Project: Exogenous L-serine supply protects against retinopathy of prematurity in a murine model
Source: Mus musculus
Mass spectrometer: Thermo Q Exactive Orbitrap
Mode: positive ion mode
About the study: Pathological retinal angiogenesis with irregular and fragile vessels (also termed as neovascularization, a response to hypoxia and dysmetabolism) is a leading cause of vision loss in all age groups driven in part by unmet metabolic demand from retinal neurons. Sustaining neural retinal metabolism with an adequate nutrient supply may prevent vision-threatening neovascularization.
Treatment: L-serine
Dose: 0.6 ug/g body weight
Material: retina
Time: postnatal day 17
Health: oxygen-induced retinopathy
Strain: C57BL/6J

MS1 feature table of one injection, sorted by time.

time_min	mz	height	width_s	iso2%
8.49	313.124	1.2e5	9	-
8.49	213.113	8.5e4	12	-
8.49	132.074	7.5e4	15	-
8.49	130.966	7.0e4	49	-
8.49	86.082	6.4e4	15	-
8.49	92.094	3.9e4	13	-
8.49	139.088	3.8e4	16	-
8.49	116.048	2.4e4	11	-
8.49	588.109	2.2e4	8	-
8.49	157.262	2.1e4	21	-
8.51	123.964	5.5e4	40	-
8.51	126.022	2.5e4	27	-
8.51	100.647	2.3e4	30	-
8.51	128.045	2.3e4	19	-
8.51	115.538	2.2e4	24	-
8.53	175.071	1.8e5	9	-
8.53	138.115	1.3e5	15	-
8.53	69.070	9.7e4	12	-
8.53	158.044	8.3e4	11	-
8.53	74.087	6.2e4	12	-
8.53	155.010	4.2e4	9	-
8.53	290.167	3.7e4	11	-
8.53	78.357	2.7e4	15	-
8.53	420.136	2.4e4	13	-
8.53	193.001	2.3e4	21	-
8.55	184.063	2.2e5	12	-
8.55	91.107	8.8e4	12	-
8.55	283.150	7.3e4	11	-
8.55	175.035	5.2e4	17	-
8.55	109.051	3.7e4	12	-
8.55	197.052	3.2e4	8	-
8.55	174.079	3.0e4	13	-
8.55	87.094	2.8e4	13	-
8.55	239.105	2.8e4	8	-
8.55	257.002	2.3e4	13	-
8.57	105.954	6.1e4	13	-
8.57	138.122	2.3e4	12	-
8.57	574.776	2.2e4	5	-
8.60	133.099	3.0e4	12	-
8.62	303.105	2.3e5	11	-
8.62	150.024	1.7e5	13	-
8.62	196.020	6.9e4	12	-
8.62	175.053	5.8e4	13	-
8.62	341.061	5.1e4	12	-
8.62	234.078	4.4e4	12	-
8.62	134.046	4.1e4	15	-
8.62	173.996	3.3e4	15	-
8.62	78.358	3.0e4	31	-
8.62	273.129	2.9e4	9	-
8.62	191.009	2.8e4	13	-
8.62	182.026	2.8e4	11	-
8.62	326.084	2.8e4	12	-
8.62	139.987	2.8e4	24	-
8.62	197.114	2.7e4	16	-
8.62	211.994	2.1e4	12	-
8.64	301.107	1.0e5	11	-
8.64	255.004	6.6e4	19	-
8.64	134.031	5.0e4	11	-
8.64	253.006	4.2e4	18	-
8.64	307.120	2.9e4	9	-
8.64	207.017	2.8e4	19	-
8.64	220.063	2.5e4	11	-
8.64	88.459	2.3e4	8	-
8.67	151.057	1.3e5	12	-
8.67	107.066	1.1e5	12	-
8.67	105.001	4.5e4	16	-
8.67	85.011	3.0e4	13	-
8.67	89.042	3.0e4	14	-
8.67	211.979	2.5e4	11	-
8.67	157.078	2.2e4	8	-
8.67	221.860	2.1e4	17	-
8.67	252.108	2.1e4	39	-
8.69	91.040	9.1e4	12	-
8.69	157.071	5.0e4	13	-
8.69	105.037	3.6e4	12	-
8.69	108.060	3.2e4	7	-
8.69	100.051	3.0e4	15	-
8.71	140.044	1.0e5	12	-
8.71	112.029	8.5e4	11	-
8.71	113.048	6.7e4	5	-
8.71	228.035	5.8e4	11	-
8.71	151.055	5.5e4	11	-
8.71	111.059	3.4e4	7	-
8.71	365.027	2.9e4	5	-
8.71	172.040	2.2e4	14	-
8.73	417.123	8.0e4	10	-
8.73	194.021	5.4e4	14	-
8.73	228.097	4.9e4	11	-
8.73	213.122	3.4e4	19	-
8.73	139.079	3.3e4	6	-
8.76	157.060	2.4e5	14	-
8.76	168.076	1.7e5	11	-
8.76	132.095	1.2e5	10	-
8.76	150.092	9.3e4	12	-
8.76	224.058	6.1e4	14	-
8.76	111.056	5.3e4	20	-
8.76	156.108	3.7e4	11	-
8.76	156.037	3.6e4	14	-
8.76	202.118	2.4e4	12	-
8.78	93.045	1.8e5	8	-
